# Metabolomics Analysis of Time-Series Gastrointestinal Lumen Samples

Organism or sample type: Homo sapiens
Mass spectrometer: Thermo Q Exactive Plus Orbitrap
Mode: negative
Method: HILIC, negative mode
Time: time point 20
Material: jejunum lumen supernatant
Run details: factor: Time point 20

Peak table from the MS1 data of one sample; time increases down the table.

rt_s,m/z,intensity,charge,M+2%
152,144.065,1.1e5,-,-
152,92.926,3.4e5,-,-
152,132.866,3.7e5,-,-
152,116.927,4.1e5,-,-
152,119.945,1.3e5,-,-
152,102.955,9.0e4,-,-
153,174.963,7.0e4,-,-
153,144.922,5.4e5,-,-
153,167.033,8.5e4,1,-
153,108.020,8.7e4,-,-
154,112.984,4.8e5,-,-
154,89.023,3.2e5,-,-
154,129.054,8.2e4,-,-
155,214.131,9.5e4,-,-
155,98.938,8.3e4,-,-
155,92.926,3.2e5,-,-
155,116.024,1.1e5,-,-
156,84.007,2.1e5,-,-
156,85.003,1.2e5,-,-
156,96.958,1.3e5,-,-
156,102.955,1.0e5,-,-
156,140.984,1.0e5,-,-
156,98.938,9.1e4,-,-
156,158.081,1.1e5,1,-
156,121.028,6.9e4,-,-
157,112.984,4.8e5,-,-
157,132.866,3.5e5,-,-
157,94.923,2.2e5,-,-
157,144.922,5.4e5,-,-
157,92.926,3.1e5,-,-
158,219.050,1.2e5,-,-
158,144.922,5.7e5,-,-
158,92.926,3.1e5,-,-
158,89.023,3.1e5,-,-
159,209.021,8.1e4,1,31
159,102.955,8.8e4,-,-
159,132.866,3.6e5,-,-
160,144.922,5.6e5,-,-
161,112.984,4.8e5,-,-
161,116.919,1.4e5,-,-
162,92.926,3.1e5,-,-
162,142.977,6.6e4,-,-
162,84.008,1.7e5,-,-
162,213.878,7.0e4,-,-
162,96.958,1.1e5,-,-
162,102.955,9.6e4,-,-
163,132.866,3.4e5,-,-
163,112.984,4.7e5,-,-
164,92.926,2.9e5,-,-
164,132.866,3.7e5,-,-
164,102.955,9.1e4,-,-
164,144.922,5.5e5,-,-
164,184.096,1.5e5,-,-
164,134.893,1.4e5,-,-
164,140.984,1.0e5,-,-
166,241.082,6.0e5,-,-
166,112.984,4.9e5,-,-
166,102.955,9.7e4,-,-
167,94.923,1.9e5,-,-
167,96.958,1.2e5,-,-
167,197.807,7.1e4,-,-
168,112.984,4.8e5,-,-
169,132.866,3.5e5,-,-
169,92.926,2.6e5,-,-
169,192.065,2.6e5,-,-
169,92.926,2.4e5,-,-
169,101.932,2.3e5,-,-
169,132.866,3.7e5,-,-
169,131.033,1.9e5,-,-
169,94.923,1.8e5,-,-
169,140.984,9.7e4,-,-
170,102.955,9.3e4,-,-
170,112.984,5.0e5,-,-
170,144.922,5.8e5,-,-
170,119.945,1.0e5,-,-
171,112.984,4.9e5,-,-
171,89.023,3.9e5,-,-
171,140.984,9.8e4,-,-
172,132.866,3.6e5,-,-
172,102.955,9.0e4,-,-
172,242.085,7.3e4,1,-
172,131.033,4.6e5,-,-
172,135.009,6.8e4,-,-
173,65.013,3.4e5,-,-
173,85.003,1.2e5,-,-
173,304.077,1.2e5,-,-
173,102.955,8.8e4,-,-
173,92.926,2.6e5,-,-
173,84.007,2.4e5,-,-
173,103.038,2.3e5,-,-
173,99.924,1.0e5,-,-
174,221.902,2.1e5,-,-
174,132.037,1.5e5,1,-
174,197.008,1.3e5,-,-
174,121.028,1.1e5,-,-
174,177.911,7.7e4,-,-
174,223.899,7.3e4,-,-
174,374.220,6.7e4,1,29
175,119.030,3.9e5,-,-
175,87.043,3.2e5,1,-
